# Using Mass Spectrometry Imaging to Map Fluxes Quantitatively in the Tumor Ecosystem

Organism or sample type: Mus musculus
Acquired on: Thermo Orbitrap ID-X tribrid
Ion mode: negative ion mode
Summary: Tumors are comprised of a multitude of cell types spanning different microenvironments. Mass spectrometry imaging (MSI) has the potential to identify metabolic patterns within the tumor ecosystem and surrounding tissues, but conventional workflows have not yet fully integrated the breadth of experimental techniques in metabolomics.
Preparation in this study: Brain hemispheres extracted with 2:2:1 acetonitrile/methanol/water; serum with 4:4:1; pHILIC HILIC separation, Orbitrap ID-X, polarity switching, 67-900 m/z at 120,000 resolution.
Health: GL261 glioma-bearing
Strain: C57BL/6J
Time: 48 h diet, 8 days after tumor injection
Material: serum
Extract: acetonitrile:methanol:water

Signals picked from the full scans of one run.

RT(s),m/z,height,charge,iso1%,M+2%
362,124.021,4.3e3,-,-,-
364,271.005,5.0e4,1,7,-
364,80.965,1.3e4,-,-,-
364,118.054,1.2e4,-,-,-
364,560.123,6.3e3,-,-,-
364,771.067,3.7e3,-,-,-
364,124.420,3.4e3,-,-,-
364,310.082,3.3e3,-,-,-
364,123.597,2.9e3,-,-,-
366,624.069,8.0e4,1,20,17
366,81.953,5.5e4,-,-,-
366,749.084,3.6e4,1,32,27
366,124.013,3.5e4,-,-,-
366,374.037,1.4e4,-,-,-
366,124.004,1.4e4,-,-,-
366,284.270,1.1e4,-,-,-
366,521.035,1.1e4,-,-,-
366,79.960,9.8e3,-,-,-
366,125.013,9.2e3,-,-,-
366,124.018,9.2e3,-,-,-
366,874.099,7.1e3,1,79,-
366,309.110,6.4e3,-,-,-
366,79.960,6.3e3,-,-,-
366,646.050,4.3e3,-,-,-
366,685.138,3.5e3,-,-,-
366,403.556,3.2e3,-,-,-
368,312.099,3.8e3,-,-,-
370,292.081,3.2e4,-,-,-
370,130.051,2.3e4,-,-,-
370,125.008,2.0e4,-,-,-
370,88.040,9.4e3,-,-,-
370,311.097,8.6e3,-,-,-
370,289.071,5.3e3,-,-,-
370,155.035,3.8e3,-,-,-
370,72.018,3.0e3,-,-,-
372,308.085,2.9e4,-,-,-
372,381.111,2.4e4,-,-,-
372,384.121,1.7e4,-,-,-
372,118.044,1.3e4,-,-,-
372,388.069,1.2e4,-,-,-
372,74.025,9.8e3,-,-,-
372,135.048,7.3e3,-,-,-
372,103.032,6.2e3,-,-,-
372,118.045,6.2e3,-,-,-
372,145.030,5.8e3,-,-,-
372,132.038,3.7e3,-,-,-
372,383.118,3.5e3,-,-,-
374,306.078,6.4e4,-,-,-
374,116.035,5.6e4,-,-,-
374,117.038,3.6e4,-,-,-
374,164.056,3.1e4,-,-,-
374,143.035,2.1e4,-,-,-
374,442.180,1.8e4,-,-,-
374,242.080,1.8e4,-,-,-
374,131.045,1.6e4,-,-,-
374,74.024,1.5e4,-,-,-
374,220.095,1.5e4,-,-,-
374,113.025,1.4e4,-,-,-
374,318.096,1.4e4,-,-,-
374,220.093,1.3e4,-,-,-
374,171.006,1.2e4,-,-,-
374,245.090,1.2e4,-,-,-
374,242.082,1.2e4,-,-,-
374,331.127,1.1e4,-,-,-
374,143.036,1.1e4,-,-,-
374,321.106,1.1e4,-,-,-
374,171.008,1.1e4,-,-,-
374,445.190,1.0e4,-,-,-
374,316.136,8.7e3,-,-,-
374,221.096,8.5e3,-,-,-
374,174.016,8.2e3,-,-,-
374,222.102,8.1e3,-,-,-
374,256.096,7.9e3,-,-,-
374,163.054,7.6e3,-,-,-
374,256.098,7.4e3,-,-,-
374,134.045,7.2e3,-,-,-
374,219.092,7.1e3,-,-,-
374,119.035,6.7e3,-,-,-
374,217.083,6.4e3,-,-,-
374,114.029,6.2e3,-,-,-
374,319.100,5.9e3,-,-,-
374,158.034,5.6e3,-,-,-
374,162.051,5.3e3,-,-,-
374,255.226,5.1e3,-,-,-
374,219.048,5.0e3,-,-,-
374,120.039,4.6e3,-,-,-
374,259.105,4.4e3,-,-,-
374,260.023,4.1e3,-,-,-
374,129.093,3.3e3,-,-,-
374,76.040,3.3e3,-,-,-
376,183.070,1.4e5,-,-,-
376,136.052,1.3e5,-,-,-
376,368.151,1.1e5,1,41,-
376,91.031,1.0e5,-,-,-
376,376.137,8.2e4,-,-,-
376,181.063,7.4e4,-,-,-
376,104.035,7.0e4,1,10,-
376,370.157,6.5e4,-,-,-
376,365.141,6.3e4,-,-,-
376,180.060,4.8e4,-,-,-
